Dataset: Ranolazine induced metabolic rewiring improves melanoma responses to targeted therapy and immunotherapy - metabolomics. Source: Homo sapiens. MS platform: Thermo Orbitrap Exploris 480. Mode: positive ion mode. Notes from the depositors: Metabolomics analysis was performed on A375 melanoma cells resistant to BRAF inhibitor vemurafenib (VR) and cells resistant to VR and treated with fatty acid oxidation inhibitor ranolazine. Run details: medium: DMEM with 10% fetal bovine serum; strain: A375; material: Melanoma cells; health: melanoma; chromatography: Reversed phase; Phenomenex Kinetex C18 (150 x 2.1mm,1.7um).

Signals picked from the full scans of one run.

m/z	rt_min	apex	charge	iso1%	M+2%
190.071	0.80	1.4e5	-	-	-
212.053	0.80	1.3e5	-	-	-
168.983	0.80	9.9e4	-	-	-
110.522	0.80	9.6e4	-	-	-
188.071	0.80	4.3e4	-	-	-
193.930	0.80	3.1e5	-	-	-
203.007	0.80	6.7e4	-	-	-
126.987	0.80	6.1e4	-	-	-
117.982	0.80	5.3e4	-	-	-
145.990	0.80	4.7e4	-	-	-
181.979	0.80	4.1e4	-	-	-
74.060	0.80	5.4e5	-	-	-
234.957	0.80	2.5e5	-	-	-
177.958	0.80	1.7e5	-	-	-
90.008	0.80	1.5e5	-	-	-
127.979	0.80	1.4e5	-	-	-
105.520	0.80	1.3e5	-	-	-
99.014	0.80	1.1e5	-	-	-
117.102	0.80	1.0e5	-	-	-
211.941	0.80	1.0e5	-	-	-
85.076	0.80	7.6e4	-	-	-
219.174	0.80	4.6e4	-	-	-
169.006	0.80	4.5e4	-	-	-
195.968	0.81	1.1e5	-	-	-
119.001	0.81	6.8e4	-	-	-
199.990	0.81	6.3e4	-	-	-
362.985	0.81	2.6e5	-	-	-
182.029	0.81	2.3e5	-	-	-
341.003	0.81	1.9e5	-	-	-
630.071	0.81	1.6e5	-	-	-
218.984	0.81	1.5e5	-	-	-
134.039	0.81	1.3e5	-	-	-
384.967	0.81	9.5e4	-	-	-
589.045	0.81	7.5e4	-	-	-
97.534	0.81	7.4e4	-	-	-
652.053	0.81	6.7e4	-	-	-
76.076	0.81	6.2e4	-	-	-
608.089	0.82	2.2e5	1	21	-
127.087	0.82	1.2e5	-	-	-
174.957	0.82	8.1e4	-	-	-
98.014	0.82	6.7e4	-	-	-
238.952	0.82	5.1e4	-	-	-
426.991	0.82	4.3e4	-	-	-
112.018	0.82	3.1e5	-	-	-
74.096	0.82	2.4e5	-	-	-
99.014	0.82	1.4e5	-	-	-
236.957	0.82	1.0e5	-	-	-
365.194	0.82	1.0e5	-	-	-
89.008	0.82	9.2e4	-	-	-
111.522	0.82	5.6e4	-	-	-
214.004	0.82	4.8e4	-	-	-
189.980	0.82	4.5e4	-	-	-
261.491	0.82	4.1e4	-	-	-
582.909	0.82	4.0e4	-	-	-
99.512	0.83	7.7e5	-	-	-
224.948	0.83	8.2e4	-	-	-
140.996	0.83	4.7e4	-	-	-
106.520	0.83	4.3e4	-	-	-
113.528	0.83	7.5e4	-	-	-
137.988	0.83	4.5e4	-	-	-
113.017	0.83	4.2e4	-	-	-
309.089	0.84	6.1e4	-	-	-
307.083	0.84	1.2e5	-	-	-
179.048	0.84	5.3e4	-	-	-
170.982	0.84	4.9e4	-	-	-
186.993	0.85	7.6e4	-	-	-
444.032	0.85	5.9e4	-	-	-
374.043	0.85	5.0e4	-	-	-
171.101	0.85	4.5e4	-	-	-
166.053	0.85	2.8e5	-	-	-
100.014	0.85	4.9e4	-	-	-
172.977	0.86	7.4e5	-	-	-
271.283	0.86	4.4e4	-	-	-
222.113	0.86	4.6e4	-	-	-
194.115	0.87	2.8e5	-	-	-
333.570	0.87	6.4e4	-	-	-
187.152	0.87	4.2e4	-	-	-
173.980	0.87	4.1e4	-	-	-
157.086	0.88	5.6e4	-	-	-
190.987	0.88	5.2e4	-	-	-
534.327	0.88	5.0e4	-	-	-
243.195	0.88	4.0e4	-	-	-
115.087	0.89	3.4e5	-	-	-
157.097	0.89	1.6e5	-	-	-
99.014	0.89	1.7e5	-	-	-
549.972	0.90	9.5e4	-	-	-
101.071	0.90	6.4e4	-	-	-
142.966	0.90	5.3e4	-	-	-
128.951	0.90	4.3e4	-	-	-
359.316	0.90	1.4e5	-	-	-
185.117	0.90	4.1e4	-	-	-
90.008	0.91	1.7e5	-	-	-
157.086	0.91	4.8e4	-	-	-
171.101	0.91	5.3e4	-	-	-
88.023	0.91	4.2e4	-	-	-
99.014	0.92	1.5e5	-	-	-
129.055	0.92	5.1e4	-	-	-
165.055	0.93	2.0e5	-	-	-
208.131	0.93	4.3e4	-	-	-
194.115	0.93	3.8e5	-	-	-
171.100	0.94	4.1e4	-	-	-
99.014	0.94	1.6e5	-	-	-
168.013	0.94	1.2e5	-	-	-
157.086	0.94	6.0e4	-	-	-
322.077	0.95	5.2e5	-	-	-
204.087	0.95	5.3e4	-	-	-
123.044	0.95	5.1e4	-	-	-
110.522	0.96	7.3e4	-	-	-
155.082	0.96	5.9e4	-	-	-
224.128	0.96	4.6e4	-	-	-
129.102	0.97	6.5e4	-	-	-
157.085	0.97	5.3e4	-	-	-
305.098	0.98	1.6e5	-	-	-
194.115	0.98	3.3e5	-	-	-
99.014	0.98	2.0e5	-	-	-
110.522	0.98	9.0e4	-	-	-
159.121	0.98	7.0e4	-	-	-
74.032	0.98	4.3e4	-	-	-
88.023	0.99	4.4e4	-	-	-
90.008	0.99	1.5e5	-	-	-
111.520	0.99	4.7e4	-	-	-
195.119	0.99	4.4e4	-	-	-
182.962	0.99	4.3e4	-	-	-
331.284	1.00	3.6e5	-	-	-
83.517	1.00	4.3e4	-	-	-
360.319	1.01	4.3e4	-	-	-
95.044	1.01	4.1e4	-	-	-
110.522	1.01	8.9e4	-	-	-
265.253	1.01	7.2e4	-	-	-
99.014	1.02	1.8e5	-	-	-
105.016	1.02	4.1e4	-	-	-
157.086	1.03	6.4e4	-	-	-
153.998	1.03	6.1e4	-	-	-
167.999	1.03	5.4e4	-	-	-
83.039	1.03	4.5e4	-	-	-
127.112	1.03	4.1e4	-	-	-
90.008	1.04	1.7e5	-	-	-
577.967	1.05	8.4e4	-	-	-
88.023	1.05	4.5e4	-	-	-
158.003	1.05	9.0e5	-	-	-
143.997	1.05	6.9e4	-	-	-
221.154	1.06	4.9e4	-	-	-
88.023	1.06	5.1e4	-	-	-
269.284	1.06	5.1e4	-	-	-
218.139	1.07	2.3e5	-	-	-
159.102	1.07	4.6e4	-	-	-
238.928	1.07	4.1e4	-	-	-
110.522	1.07	1.1e5	-	-	-
74.032	1.07	5.1e4	-	-	-
96.553	1.08	6.9e4	-	-	-
94.045	1.09	2.6e5	-	-	-
100.011	1.09	6.6e4	-	-	-
269.248	1.11	1.1e5	-	-	-
162.058	1.11	1.0e5	-	-	-
111.039	1.12	6.6e4	-	-	-
483.992	1.12	5.5e4	-	-	-
435.295	1.13	4.6e4	-	-	-
121.065	1.13	6.1e5	-	-	-
112.528	1.14	3.5e5	-	-	-
227.409	1.14	8.3e4	-	-	-
171.102	1.14	5.2e4	-	-	-
73.532	1.14	3.4e5	-	-	-
186.131	1.15	4.3e4	-	-	-
120.089	1.15	8.0e4	-	-	-
90.028	1.15	6.1e4	-	-	-
157.086	1.16	6.0e4	-	-	-
179.990	1.16	4.0e4	-	-	-
90.008	1.16	1.8e5	-	-	-
123.040	1.16	4.2e4	-	-	-
102.034	1.17	6.2e5	-	-	-
99.512	1.17	5.3e5	-	-	-
111.522	1.17	4.6e4	-	-	-
85.029	1.17	4.2e4	-	-	-
405.238	1.18	2.8e5	-	-	-
185.116	1.18	4.2e4	-	-	-
256.235	1.18	5.7e4	-	-	-
154.967	1.19	8.6e4	-	-	-
74.531	1.19	5.5e4	-	-	-
110.522	1.19	1.0e5	-	-	-
99.512	1.21	5.6e5	-	-	-
171.102	1.21	5.1e4	-	-	-
186.076	1.22	4.6e4	-	-	-
97.991	1.22	4.5e4	-	-	-
237.221	1.23	8.8e4	-	-	-
578.926	1.23	4.1e4	-	-	-
301.474	1.24	1.6e5	-	-	-
126.055	1.25	5.5e4	-	-	-
194.115	1.26	3.4e5	-	-	-
83.536	1.26	1.0e5	-	-	-
88.023	1.26	7.1e4	-	-	-
185.117	1.26	4.6e4	-	-	-
157.086	1.27	6.1e4	-	-	-
91.028	1.27	1.5e5	-	-	-
227.201	1.27	7.2e4	-	-	-
283.227	1.27	4.3e4	-	-	-
341.305	1.28	5.1e4	-	-	-
110.522	1.29	9.2e4	-	-	-
267.268	1.30	6.8e4	-	-	-
102.536	1.30	6.0e4	-	-	-
71.029	1.30	6.5e4	-	-	-
239.237	1.30	5.5e4	-	-	-
85.065	1.30	5.2e4	-	-	-
88.023	1.30	5.1e4	-	-	-
101.096	1.30	1.4e5	-	-	-
289.966	1.30	8.2e4	-	-	-
301.978	1.30	5.3e4	-	-	-
99.512	1.31	5.7e5	-	-	-
73.065	1.31	8.8e4	-	-	-
119.086	1.32	7.5e5	-	-	-
299.079	1.32	1.3e5	-	-	-
111.522	1.32	4.4e4	-	-	-
157.086	1.32	5.1e4	-	-	-
171.102	1.33	5.5e4	-	-	-
83.039	1.33	5.1e4	-	-	-
283.263	1.34	3.2e5	-	-	-
145.035	1.34	1.2e5	-	-	-
81.070	1.34	6.2e4	-	-	-
99.512	1.34	5.4e5	-	-	-
88.023	1.34	5.2e4	-	-	-
75.055	1.34	9.5e4	-	-	-
101.060	1.34	8.8e4	-	-	-
99.034	1.34	4.8e4	-	-	-
87.081	1.35	3.3e5	-	-	-
298.082	1.35	1.7e5	-	-	-
150.014	1.35	8.3e4	-	-	-
313.274	1.36	1.4e5	-	-	-
88.023	1.36	5.3e4	-	-	-
102.553	1.36	4.7e4	-	-	-
297.082	1.36	9.7e5	-	-	-
299.062	1.36	2.3e5	-	-	-
135.081	1.36	8.7e4	-	-	-
122.068	1.36	6.2e4	-	-	-
91.054	1.36	4.2e4	-	-	-
227.410	1.37	7.8e4	-	-	-
82.022	1.37	9.5e4	-	-	-
241.216	1.38	9.0e4	-	-	-
157.086	1.38	6.0e4	-	-	-
332.288	1.39	7.8e4	-	-	-
171.102	1.39	5.2e4	-	-	-
118.050	1.39	5.1e4	-	-	-
281.051	1.40	8.9e4	-	-	-
88.023	1.40	5.1e4	-	-	-
104.542	1.41	2.4e5	-	-	-
83.086	1.41	7.5e4	-	-	-
371.101	1.41	6.4e4	-	-	-
69.070	1.42	7.8e4	-	-	-
120.081	1.43	5.0e5	-	-	-
223.064	1.43	3.4e5	-	-	-
83.038	1.43	9.0e4	-	-	-
321.987	1.43	5.0e4	-	-	-
110.522	1.43	8.7e4	-	-	-
88.023	1.43	6.4e4	-	-	-
93.034	1.43	6.7e4	-	-	-
185.117	1.43	4.4e4	-	-	-
162.998	1.44	7.7e4	-	-	-
117.055	1.44	5.4e4	-	-	-
149.060	1.44	4.6e4	-	-	-
125.986	1.44	3.3e5	-	-	-
99.014	1.44	2.0e5	-	-	-
84.028	1.44	5.1e4	-	-	-
199.029	1.44	4.8e4	-	-	-
79.018	1.45	5.3e5	-	-	-
157.122	1.45	8.2e4	-	-	-
224.063	1.45	5.1e4	-	-	-
70.013	1.45	7.2e5	-	-	-
110.542	1.45	1.5e5	-	-	-
173.030	1.45	6.4e4	-	-	-
139.003	1.45	5.7e4	-	-	-
99.531	1.46	2.3e5	-	-	-
121.084	1.46	4.7e4	-	-	-
129.018	1.46	4.6e4	-	-	-
115.050	1.46	4.7e4	-	-	-
129.066	1.47	9.6e4	-	-	-
136.062	1.47	9.0e4	-	-	-
139.982	1.47	6.1e4	-	-	-
144.085	1.47	4.5e4	-	-	-
82.537	1.47	6.9e5	-	-	-
445.120	1.47	8.7e4	-	-	-
139.963	1.47	4.9e4	-	-	-
110.522	1.48	1.1e5	-	-	-
130.967	1.48	1.0e5	-	-	-
183.102	1.48	7.1e4	-	-	-
92.522	1.48	5.7e4	-	-	-
298.086	1.49	5.3e4	-	-	-
143.040	1.49	1.8e5	-	-	-
99.512	1.50	5.2e5	-	-	-
344.215	1.50	2.1e5	-	-	-
199.133	1.50	4.0e4	-	-	-
569.930	1.50	4.0e4	-	-	-
130.008	1.51	2.3e5	-	-	-
167.013	1.52	1.5e5	-	-	-
115.039	1.52	8.8e4	-	-	-
102.013	1.52	4.3e4	-	-	-
194.115	1.53	3.8e5	-	-	-
171.102	1.53	5.9e4	-	-	-
148.019	1.54	8.4e4	-	-	-
300.061	1.54	4.4e4	-	-	-
77.999	1.54	1.8e5	-	-	-
87.004	1.54	1.7e5	-	-	-
176.013	1.54	1.4e5	-	-	-
120.024	1.54	1.0e5	-	-	-
132.004	1.54	7.3e4	-	-	-
88.023	1.54	5.4e4	-	-	-
183.988	1.54	4.3e4	-	-	-
133.050	1.54	4.1e4	-	-	-
90.009	1.55	1.8e5	-	-	-
198.001	1.55	6.7e4	-	-	-
250.612	1.55	4.3e4	-	-	-
207.985	1.56	8.7e4	-	-	-
131.082	1.57	7.9e4	-	-	-
171.102	1.57	5.9e4	-	-	-
172.018	1.57	5.2e4	-	-	-
121.966	1.58	4.0e4	-	-	-
110.522	1.58	9.4e4	-	-	-
132.121	1.59	6.5e4	-	-	-
113.060	1.59	9.7e4	-	-	-
103.050	1.59	5.6e4	-	-	-
88.023	1.59	4.4e4	-	-	-
87.092	1.60	1.2e5	-	-	-
116.524	1.60	4.5e4	-	-	-
111.521	1.60	4.3e4	-	-	-
159.969	1.60	1.9e5	-	-	-
185.116	1.60	4.0e4	-	-	-
141.959	1.61	7.1e5	-	-	-
606.920	1.61	1.6e5	-	-	-
213.185	1.61	6.4e4	-	-	-
529.985	1.61	4.6e4	-	-	-
171.993	1.62	1.2e5	-	-	-
179.103	1.62	6.4e4	-	-	-
117.066	1.63	7.2e4	-	-	-
227.410	1.63	6.0e4	-	-	-
180.990	1.63	5.8e4	-	-	-
154.086	1.63	4.0e4	-	-	-
84.028	1.64	4.1e4	-	-	-
156.966	1.65	6.3e4	-	-	-
403.250	1.65	5.8e4	-	-	-
173.128	1.65	1.1e5	-	-	-
128.071	1.65	8.5e4	-	-	-
148.977	1.65	6.3e4	-	-	-
159.065	1.65	4.2e4	-	-	-
508.003	1.66	1.8e5	-	-	-
236.939	1.66	5.6e4	-	-	-
145.050	1.67	3.5e5	-	-	-
259.154	1.68	1.0e5	-	-	-
171.102	1.68	6.0e4	-	-	-
403.215	1.68	6.0e4	-	-	-
114.972	1.68	6.0e4	-	-	-
127.075	1.68	9.9e4	-	-	-
308.091	1.68	9.9e4	-	-	-
110.522	1.68	9.8e4	-	-	-
186.956	1.69	4.0e5	-	-	-
145.097	1.69	1.2e5	-	-	-
183.988	1.69	5.0e4	-	-	-
201.149	1.69	4.8e4	-	-	-
158.961	1.70	9.2e5	1	4	-
253.216	1.70	1.0e5	-	-	-
171.101	1.70	5.9e4	-	-	-
103.039	1.70	7.4e4	-	-	-
194.118	1.71	1.8e5	-	-	-
90.008	1.71	1.5e5	-	-	-
210.113	1.71	1.1e5	-	-	-
233.150	1.71	4.4e4	-	-	-
185.117	1.71	4.0e4	-	-	-
176.972	1.72	1.2e5	-	-	-
227.410	1.72	7.4e4	-	-	-
449.294	1.72	6.9e4	-	-	-
208.131	1.72	5.8e4	-	-	-
247.167	1.72	2.1e5	-	-	-
242.100	1.73	3.4e5	-	-	-
173.078	1.73	3.0e5	-	-	-
151.096	1.73	8.8e4	-	-	-
158.036	1.73	4.8e4	-	-	-
76.039	1.73	6.4e5	-	-	-
122.097	1.73	1.3e5	-	-	-
178.123	1.73	1.0e5	-	-	-
202.107	1.73	4.5e4	-	-	-
134.081	1.73	4.4e4	-	-	-
271.227	1.74	1.5e5	-	-	-
396.544	1.74	1.0e5	-	-	-
90.008	1.74	1.7e5	-	-	-
199.988	1.74	1.4e5	-	-	-
166.086	1.75	2.7e5	-	-	-
184.058	1.75	1.2e5	-	-	-
124.039	1.75	8.5e4	-	-	-
247.129	1.75	5.2e4	-	-	-
217.105	1.75	7.6e5	1	9	-
195.123	1.75	5.0e5	1	10	-
240.181	1.75	9.0e4	-	-	-
95.044	1.75	5.0e4	-	-	-
232.154	1.75	7.6e5	1	11	-
231.084	1.75	1.6e5	-	-	-
110.522	1.75	1.4e5	-	-	-
417.549	1.75	1.2e5	-	-	-
298.097	1.76	6.7e5	1	13	-
229.155	1.76	2.0e5	-	-	-
176.074	1.76	5.7e5	-	-	-
256.175	1.76	4.7e5	-	-	-
146.118	1.76	2.4e5	-	-	-
284.207	1.76	2.4e5	-	-	-
439.101	1.76	1.3e5	-	-	-
